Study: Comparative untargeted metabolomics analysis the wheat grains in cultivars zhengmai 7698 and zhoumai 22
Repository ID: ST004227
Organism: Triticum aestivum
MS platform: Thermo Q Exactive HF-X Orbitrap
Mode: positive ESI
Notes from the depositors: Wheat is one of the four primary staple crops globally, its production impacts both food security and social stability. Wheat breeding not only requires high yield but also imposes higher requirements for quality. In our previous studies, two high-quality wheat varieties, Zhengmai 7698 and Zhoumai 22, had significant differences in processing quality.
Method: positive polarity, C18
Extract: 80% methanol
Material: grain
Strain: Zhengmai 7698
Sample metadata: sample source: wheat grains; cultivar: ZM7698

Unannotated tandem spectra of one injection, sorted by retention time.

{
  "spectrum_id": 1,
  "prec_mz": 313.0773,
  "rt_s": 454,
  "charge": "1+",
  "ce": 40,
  "peaks": [[57.0706,6],[71.0861,3],[73.0475,9],[91.0582,4],[95.0857,3],[225.0431,3],[265.0190,4],[266.9990,18],[281.0503,10],[283.0302,24],[284.0303,3],[297.0465,7],[299.0616,100],[300.0623,14]]
}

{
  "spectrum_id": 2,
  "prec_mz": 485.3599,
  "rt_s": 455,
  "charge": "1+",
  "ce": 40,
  "peaks": [[53.8997,1],[53.9268,3],[53.9301,2],[90.9771,1],[110.0301,1],[116.0781,1],[215.0717,5],[215.0975,2],[252.9326,1],[300.9562,2],[412.0682,1],[453.3689,4],[471.3780,1],[485.3635,100]]
}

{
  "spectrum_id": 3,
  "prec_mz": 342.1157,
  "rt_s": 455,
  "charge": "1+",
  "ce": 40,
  "peaks": [[57.0707,1],[62.0608,1],[62.9822,1],[84.9601,1],[90.9770,1],[113.8658,1],[181.0503,2],[259.0847,1],[277.0972,1],[300.9565,1],[310.1768,1],[324.2004,1],[328.1884,1],[342.1160,100]]
}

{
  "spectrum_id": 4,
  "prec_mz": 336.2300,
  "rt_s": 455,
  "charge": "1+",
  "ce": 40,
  "peaks": [[81.0191,28],[94.0268,16],[179.1284,11],[208.1306,6],[215.0254,7],[215.0516,6],[220.1312,6],[234.1465,100],[235.1500,6],[248.1621,42],[262.1779,15],[276.1928,9],[290.2091,19],[318.2403,17]]
}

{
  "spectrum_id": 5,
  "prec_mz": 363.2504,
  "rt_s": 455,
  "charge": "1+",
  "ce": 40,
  "peaks": [[56.9656,6],[84.9598,4],[90.9771,61],[131.0376,4],[158.9642,33],[226.9517,27],[235.0637,3],[253.0751,9],[271.0843,4],[279.0548,6],[297.0656,13],[336.2212,7],[349.1693,6],[363.2502,100]]
}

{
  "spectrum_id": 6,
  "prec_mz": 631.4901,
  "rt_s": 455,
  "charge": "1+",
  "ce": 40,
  "peaks": [[57.9745,2],[196.9588,2],[216.0090,4],[216.0339,20],[240.8436,2],[300.9441,3],[300.9759,5],[585.5382,4],[631.4933,100]]
}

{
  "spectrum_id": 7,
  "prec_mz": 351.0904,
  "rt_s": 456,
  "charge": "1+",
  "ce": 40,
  "peaks": [[56.9654,1],[90.9771,6],[107.0853,1],[214.7592,5],[218.8691,1],[220.9347,1],[282.9051,3],[300.9144,1],[300.9827,1],[319.1935,5],[319.2319,1],[322.9145,1],[337.2037,4],[351.0901,100]]
}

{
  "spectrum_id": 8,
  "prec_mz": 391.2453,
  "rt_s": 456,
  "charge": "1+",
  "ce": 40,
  "peaks": [[71.0861,1],[86.0965,1],[149.0231,2],[219.7524,1],[300.9639,1],[391.2451,100]]
}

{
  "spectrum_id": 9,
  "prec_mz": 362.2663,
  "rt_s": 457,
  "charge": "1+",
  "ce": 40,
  "peaks": [[56.9656,2],[90.9771,46],[131.0376,2],[158.9641,26],[213.9552,18],[226.9519,16],[253.0743,4],[279.0555,2],[297.0649,5],[300.9692,5],[331.1543,1],[345.2382,1],[349.1674,1],[362.2689,100]]
}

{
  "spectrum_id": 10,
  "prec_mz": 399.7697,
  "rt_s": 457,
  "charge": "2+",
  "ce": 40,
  "peaks": [[56.9656,22],[86.0970,58],[125.0000,19],[163.0157,21],[214.6845,15],[313.2045,17],[319.1942,19],[320.1983,17],[321.2102,55],[337.2051,17],[339.2209,100],[340.2246,14],[478.3292,93],[479.3319,38]]
}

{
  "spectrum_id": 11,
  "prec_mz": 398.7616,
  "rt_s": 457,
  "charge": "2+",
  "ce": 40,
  "peaks": [[56.9655,17],[64.9781,14],[86.0969,59],[124.9997,17],[163.0156,25],[262.9233,18],[313.2054,15],[319.1944,85],[320.1989,15],[321.2100,27],[337.2051,64],[339.2209,41],[478.3289,100],[479.3319,20]]
}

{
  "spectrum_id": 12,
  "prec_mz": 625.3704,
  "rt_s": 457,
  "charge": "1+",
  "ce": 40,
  "peaks": [[62.0497,3],[123.1071,3],[136.8822,2],[300.9622,6],[625.3698,100]]
}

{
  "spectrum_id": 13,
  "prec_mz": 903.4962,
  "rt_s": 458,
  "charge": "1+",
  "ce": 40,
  "peaks": [[124.9378,6],[142.9485,3],[214.8466,14],[214.8726,3],[240.8764,1],[268.9793,6],[286.9905,100],[287.9935,2],[300.9547,4],[305.0005,4],[325.2130,1],[461.2038,8],[592.0861,1],[903.4952,43]]
}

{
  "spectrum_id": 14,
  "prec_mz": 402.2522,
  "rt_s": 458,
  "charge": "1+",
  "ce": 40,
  "peaks": [[56.9656,22],[90.9771,6],[97.9676,6],[98.9754,5],[130.0174,6],[148.0283,5],[215.0636,12],[283.1946,10],[295.1942,19],[313.2053,68],[326.2356,5],[327.2212,6],[331.2162,14],[402.2534,100]]
}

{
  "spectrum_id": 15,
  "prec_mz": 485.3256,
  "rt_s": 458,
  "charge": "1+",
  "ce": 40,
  "peaks": [[53.8996,22],[53.9022,12],[53.9231,20],[53.9268,57],[53.9301,33],[165.1223,10],[215.1938,100],[215.2193,23],[300.9494,17],[300.9824,14],[453.3711,62],[471.3796,19]]
}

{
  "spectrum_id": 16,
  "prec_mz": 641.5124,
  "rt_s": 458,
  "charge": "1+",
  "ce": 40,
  "peaks": [[88.0966,2],[88.9491,3],[111.1213,3],[214.2392,12],[214.2653,29],[300.9391,5],[300.9814,8],[641.5121,100]]
}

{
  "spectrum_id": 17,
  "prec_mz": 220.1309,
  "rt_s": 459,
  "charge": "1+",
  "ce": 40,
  "peaks": [[58.0658,11],[90.9771,37],[138.0914,1],[148.0755,1],[160.0754,1],[216.7529,1],[220.1311,100]]
}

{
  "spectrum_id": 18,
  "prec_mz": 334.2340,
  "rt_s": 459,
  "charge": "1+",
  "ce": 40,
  "peaks": [[56.9656,4],[62.9826,3],[90.9773,8],[178.0843,4],[220.9353,2],[262.1495,2],[276.1244,2],[280.1593,11],[300.9783,4],[302.1443,5],[316.1645,2],[316.2280,2],[321.2292,3],[334.2347,100]]
}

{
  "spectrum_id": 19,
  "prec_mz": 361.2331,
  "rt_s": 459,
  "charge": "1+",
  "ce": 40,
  "peaks": [[56.9657,1],[62.9825,1],[90.9773,2],[144.8247,1],[156.9534,1],[215.0901,2],[215.1265,5],[215.1636,1],[215.2310,1],[300.9604,2],[329.2100,3],[361.2330,100]]
}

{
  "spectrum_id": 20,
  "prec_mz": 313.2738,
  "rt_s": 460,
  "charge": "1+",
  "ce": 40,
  "peaks": [[57.0707,6],[71.0862,5],[73.0475,10],[91.0581,5],[265.0198,5],[266.9992,18],[281.0508,11],[283.0303,25],[284.0309,4],[297.0460,5],[299.0616,100],[300.0622,20],[300.9662,6],[313.2739,18]]
}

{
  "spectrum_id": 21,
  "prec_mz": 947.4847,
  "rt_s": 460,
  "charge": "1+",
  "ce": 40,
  "peaks": [[149.0867,8],[286.9906,100],[300.9722,48],[461.1991,9],[879.4953,74]]
}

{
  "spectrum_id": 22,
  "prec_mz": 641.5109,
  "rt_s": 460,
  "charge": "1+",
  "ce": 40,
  "peaks": [[67.0549,2],[300.9640,10],[307.1838,2],[641.5113,100]]
}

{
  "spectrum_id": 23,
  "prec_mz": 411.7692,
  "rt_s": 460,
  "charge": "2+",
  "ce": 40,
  "peaks": [[86.0971,72],[97.0653,48],[109.0652,47],[125.0003,26],[163.0157,23],[214.5155,31],[319.1943,100],[321.2097,48],[337.2049,80],[339.2208,68],[352.2169,55],[380.2105,56],[502.3282,71],[504.3439,72]]
}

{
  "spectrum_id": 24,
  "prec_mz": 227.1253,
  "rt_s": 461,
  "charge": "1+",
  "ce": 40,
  "peaks": [[84.9602,1],[90.9770,100],[158.9642,20],[227.1254,20]]
}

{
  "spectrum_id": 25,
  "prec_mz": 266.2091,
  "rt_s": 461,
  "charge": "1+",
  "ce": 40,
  "peaks": [[81.0705,1],[93.0702,1],[95.0853,1],[98.9844,1],[106.0974,1],[266.2092,100]]
}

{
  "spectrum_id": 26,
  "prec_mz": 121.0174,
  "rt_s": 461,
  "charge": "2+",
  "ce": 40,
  "peaks": [[51.4772,5],[56.9656,42],[60.9584,10],[61.7467,5],[70.9811,38],[75.9045,5],[88.9532,100],[88.9915,15],[101.1870,5],[104.3013,5],[104.8446,5],[104.9482,6],[106.9637,11],[216.6271,46]]
}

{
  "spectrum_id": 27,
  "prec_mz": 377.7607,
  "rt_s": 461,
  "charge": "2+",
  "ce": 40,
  "peaks": [[56.9656,10],[57.0707,17],[71.0863,10],[85.1017,6],[97.0289,7],[98.9758,9],[111.0443,4],[158.9963,7],[215.2080,11],[250.6486,5],[283.1946,10],[336.2214,5],[354.2305,4],[377.7607,100]]
}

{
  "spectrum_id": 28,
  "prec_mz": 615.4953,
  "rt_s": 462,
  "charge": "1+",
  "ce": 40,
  "peaks": [[67.0551,4],[81.0704,4],[93.0698,3],[95.0858,5],[107.0856,3],[110.0030,3],[132.0223,3],[194.0148,3],[300.9481,3],[300.9775,4],[377.3590,3],[378.0952,3],[615.4949,100]]
}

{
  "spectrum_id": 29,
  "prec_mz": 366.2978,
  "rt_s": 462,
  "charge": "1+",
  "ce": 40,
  "peaks": [[56.9655,6],[84.9603,7],[90.9772,17],[216.2032,11],[216.2280,40],[242.1065,6],[280.1592,20],[300.9711,14],[320.2368,9],[334.2060,39],[335.2181,7],[338.2367,17],[352.2165,100],[353.2135,10]]
}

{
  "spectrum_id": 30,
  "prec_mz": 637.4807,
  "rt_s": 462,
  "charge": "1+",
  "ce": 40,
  "peaks": [[56.0441,2],[67.0547,2],[110.9683,2],[217.1081,17],[300.9718,5],[637.4828,100]]
}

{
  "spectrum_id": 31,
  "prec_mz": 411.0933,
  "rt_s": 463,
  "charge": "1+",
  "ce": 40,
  "peaks": [[300.9391,1],[300.9839,1],[396.0717,1],[411.0937,100]]
}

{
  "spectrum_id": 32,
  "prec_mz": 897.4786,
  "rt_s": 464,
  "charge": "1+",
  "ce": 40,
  "peaks": [[136.9311,44],[154.9417,45],[172.9518,36],[213.8942,22],[213.9194,100],[298.9851,28],[300.9682,32],[316.9943,18],[319.1931,43],[337.2055,24],[337.2740,19],[473.1952,13],[543.2089,10],[897.4793,49]]
}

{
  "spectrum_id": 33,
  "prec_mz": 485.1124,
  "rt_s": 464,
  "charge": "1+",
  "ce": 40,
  "peaks": [[53.8997,3],[53.9268,10],[53.9301,7],[64.9782,3],[90.9769,3],[184.1342,2],[300.9475,9],[300.9900,4],[318.8089,2],[374.1346,2],[453.3722,10],[467.3096,3],[471.3790,3],[485.1129,100]]
}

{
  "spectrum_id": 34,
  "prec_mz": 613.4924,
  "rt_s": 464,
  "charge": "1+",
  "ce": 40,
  "peaks": [[109.1006,17],[217.0471,29],[300.9756,100],[318.2399,29],[529.4269,15]]
}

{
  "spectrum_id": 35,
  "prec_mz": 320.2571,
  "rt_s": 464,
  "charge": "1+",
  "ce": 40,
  "peaks": [[56.0446,37],[95.8931,46],[261.1150,47],[300.9632,100]]
}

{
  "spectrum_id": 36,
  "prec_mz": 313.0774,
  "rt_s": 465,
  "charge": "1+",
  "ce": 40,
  "peaks": [[57.0707,4],[71.0861,2],[73.0474,9],[91.0579,5],[213.9434,6],[225.0428,3],[265.0196,5],[266.9993,19],[281.0509,11],[283.0305,26],[284.0315,4],[297.0461,5],[299.0617,100],[300.0621,14]]
}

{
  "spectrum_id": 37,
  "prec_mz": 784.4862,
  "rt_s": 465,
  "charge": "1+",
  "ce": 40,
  "peaks": [[60.0816,4],[71.0736,2],[86.0970,24],[98.9847,2],[104.1069,1],[124.9378,8],[125.0000,17],[142.9480,2],[146.9819,5],[184.0734,100],[184.1127,1],[461.2039,18],[601.5121,2],[725.5034,2]]
}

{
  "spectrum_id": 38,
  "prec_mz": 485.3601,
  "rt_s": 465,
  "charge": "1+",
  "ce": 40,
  "peaks": [[53.8999,1],[53.9023,1],[53.9232,1],[53.9268,3],[53.9301,2],[81.0704,1],[90.9771,1],[118.9343,1],[300.9500,1],[421.2928,1],[453.3702,3],[470.0909,1],[471.3770,1],[485.3635,100]]
}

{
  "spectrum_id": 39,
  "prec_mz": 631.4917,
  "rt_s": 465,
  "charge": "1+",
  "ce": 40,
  "peaks": [[144.8226,2],[161.8085,2],[218.8074,2],[300.9656,7],[620.4019,2],[631.4921,100]]
}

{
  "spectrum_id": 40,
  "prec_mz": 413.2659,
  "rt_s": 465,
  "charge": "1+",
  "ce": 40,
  "peaks": [[67.0548,5],[81.0702,6],[93.0702,5],[189.0160,6],[237.0291,7],[255.0381,6],[300.9757,5],[301.1412,12],[336.2206,8],[367.0569,9],[382.2259,7],[385.0644,9],[398.0691,5],[413.2627,100]]
}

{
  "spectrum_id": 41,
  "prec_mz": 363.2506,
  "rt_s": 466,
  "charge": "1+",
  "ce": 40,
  "peaks": [[56.9656,1],[84.9601,1],[90.9772,37],[158.9642,17],[165.0525,3],[215.8944,6],[226.9518,14],[297.0633,1],[300.9524,2],[300.9881,1],[318.2147,2],[336.2208,6],[345.2401,1],[363.2507,100]]
}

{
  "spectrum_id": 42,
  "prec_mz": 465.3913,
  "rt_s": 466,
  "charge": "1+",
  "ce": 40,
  "peaks": [[60.0648,3],[64.9782,6],[86.0970,3],[90.9772,4],[98.8647,3],[216.0112,9],[216.0376,19],[300.9717,7],[310.9139,3],[433.3436,9],[465.3893,100]]
}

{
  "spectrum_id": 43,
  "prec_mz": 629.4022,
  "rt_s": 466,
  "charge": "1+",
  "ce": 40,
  "peaks": [[67.0547,5],[69.9310,4],[75.9991,3],[90.9769,3],[220.9355,3],[284.7435,4],[288.9231,4],[300.9687,22],[589.1841,3],[629.4005,100]]
}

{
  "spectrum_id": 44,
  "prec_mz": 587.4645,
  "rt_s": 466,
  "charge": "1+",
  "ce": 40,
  "peaks": [[58.9611,4],[64.9779,6],[129.1729,3],[300.9489,6],[300.9828,5],[587.4616,100]]
}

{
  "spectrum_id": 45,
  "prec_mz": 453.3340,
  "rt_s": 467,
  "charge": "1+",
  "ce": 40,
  "peaks": [[109.1014,1],[188.0444,9],[189.0492,1],[216.8010,4],[241.1825,1],[300.9751,1],[317.2061,6],[385.1852,1],[421.2716,1],[453.3334,100]]
}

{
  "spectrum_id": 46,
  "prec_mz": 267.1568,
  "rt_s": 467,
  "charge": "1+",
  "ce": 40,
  "peaks": [[57.0704,2],[81.0702,1],[83.0491,1],[84.9601,1],[95.0860,1],[98.9753,1],[107.0492,1],[109.1013,1],[131.8483,1],[136.0615,2],[192.0484,1],[267.1569,100]]
}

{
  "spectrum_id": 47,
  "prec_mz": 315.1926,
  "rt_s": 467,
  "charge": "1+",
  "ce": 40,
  "peaks": [[56.9656,4],[84.9602,65],[102.9704,4],[238.1485,3],[256.1583,35],[268.9980,5],[274.1688,22],[282.9046,3],[284.1531,65],[285.0288,6],[301.0600,26],[302.0596,3],[302.1637,35],[315.1922,100]]
}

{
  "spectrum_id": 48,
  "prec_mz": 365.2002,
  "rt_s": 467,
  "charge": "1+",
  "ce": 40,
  "peaks": [[56.9656,10],[84.9601,2],[110.9753,2],[165.0914,2],[185.0484,2],[203.0534,4],[225.0796,3],[237.0806,2],[300.9625,2],[333.1735,42],[334.1773,3],[347.2580,9],[351.1841,100],[352.1833,10]]
}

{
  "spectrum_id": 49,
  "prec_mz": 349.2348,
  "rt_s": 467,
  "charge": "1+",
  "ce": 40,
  "peaks": [[56.9655,4],[82.9453,4],[84.9603,3],[213.9462,24],[213.9722,6],[285.1547,4],[300.9759,7],[317.1784,9],[317.2084,9],[318.2094,2],[322.1677,2],[335.2070,23],[336.2201,5],[349.2343,100]]
}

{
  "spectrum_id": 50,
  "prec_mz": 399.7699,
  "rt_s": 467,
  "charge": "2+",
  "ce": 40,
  "peaks": [[56.9656,21],[86.0969,59],[125.0001,18],[163.0155,22],[200.2009,16],[214.6781,20],[313.2052,17],[319.1944,22],[321.2101,64],[337.2047,16],[339.2208,100],[340.2247,16],[478.3291,96],[479.3331,38]]
}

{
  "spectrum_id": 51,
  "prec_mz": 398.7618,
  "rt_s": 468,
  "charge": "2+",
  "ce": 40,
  "peaks": [[56.9656,17],[64.9781,14],[86.0970,57],[125.0000,19],[163.0157,21],[200.2012,14],[262.9233,15],[313.2056,15],[319.1946,80],[321.2101,26],[337.2048,57],[339.2212,43],[478.3292,100],[479.3324,18]]
}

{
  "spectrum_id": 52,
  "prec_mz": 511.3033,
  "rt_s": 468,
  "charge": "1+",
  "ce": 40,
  "peaks": [[64.9781,10],[142.9385,18],[184.0741,13],[214.0269,42],[214.0527,100],[282.7306,9],[300.9694,39],[432.7416,8],[451.2455,36],[479.3092,13]]
}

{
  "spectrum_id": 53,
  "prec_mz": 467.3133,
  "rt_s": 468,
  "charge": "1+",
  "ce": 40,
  "peaks": [[61.9362,3],[64.9780,26],[137.8262,3],[189.9913,3],[194.9362,14],[262.9233,24],[300.9748,27],[306.2983,5],[330.9100,10],[339.1902,4],[435.3520,8],[449.3422,5],[453.3620,6],[467.3124,100]]
}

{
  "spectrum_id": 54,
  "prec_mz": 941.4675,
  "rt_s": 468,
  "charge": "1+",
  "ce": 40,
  "peaks": [[158.9130,18],[168.9407,18],[176.9243,41],[300.9454,19],[300.9791,29],[302.9537,31],[320.9657,100],[338.9781,24],[348.9610,25],[583.1964,21],[887.9853,17],[895.4593,26],[925.5829,18]]
}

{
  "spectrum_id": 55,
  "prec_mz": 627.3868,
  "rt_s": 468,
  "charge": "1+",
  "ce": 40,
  "peaks": [[300.9140,5],[300.9701,9],[444.0492,4],[495.9629,4],[627.3868,100]]
}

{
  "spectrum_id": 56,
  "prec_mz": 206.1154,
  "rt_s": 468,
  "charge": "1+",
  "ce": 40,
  "peaks": [[58.0659,6],[59.0693,2],[83.9302,1],[84.9603,3],[90.9769,1],[127.9559,1],[145.9670,2],[146.0600,1],[159.9460,1],[163.9779,2],[164.0705,1],[177.9564,4],[191.9722,4],[206.1155,100]]
}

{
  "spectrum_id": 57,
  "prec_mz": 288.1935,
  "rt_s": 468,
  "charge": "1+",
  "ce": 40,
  "peaks": [[88.0762,1],[90.9770,100],[220.9344,62],[228.0912,2],[256.0840,1],[257.0629,2],[288.1935,9]]
}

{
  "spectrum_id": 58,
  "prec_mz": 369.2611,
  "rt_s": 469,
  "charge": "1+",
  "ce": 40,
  "peaks": [[300.9422,1],[300.9859,1],[355.1763,1],[369.2610,100]]
}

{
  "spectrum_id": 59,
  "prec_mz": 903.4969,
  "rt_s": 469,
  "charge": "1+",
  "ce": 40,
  "peaks": [[124.9378,6],[142.9483,3],[265.0078,1],[268.9798,5],[286.9904,100],[287.9940,2],[300.9697,4],[305.0019,5],[325.2119,1],[439.2235,2],[461.2025,7],[623.2519,2],[831.9776,1],[903.4979,35]]
}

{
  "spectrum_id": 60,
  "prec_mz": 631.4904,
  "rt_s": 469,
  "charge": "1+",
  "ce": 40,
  "peaks": [[52.7279,1],[62.3895,2],[70.1627,3],[70.1668,3],[105.4935,1],[117.2862,1],[128.3576,1],[190.9920,1],[215.4994,3],[215.5240,13],[260.5930,1],[300.9742,3],[631.4937,100]]
}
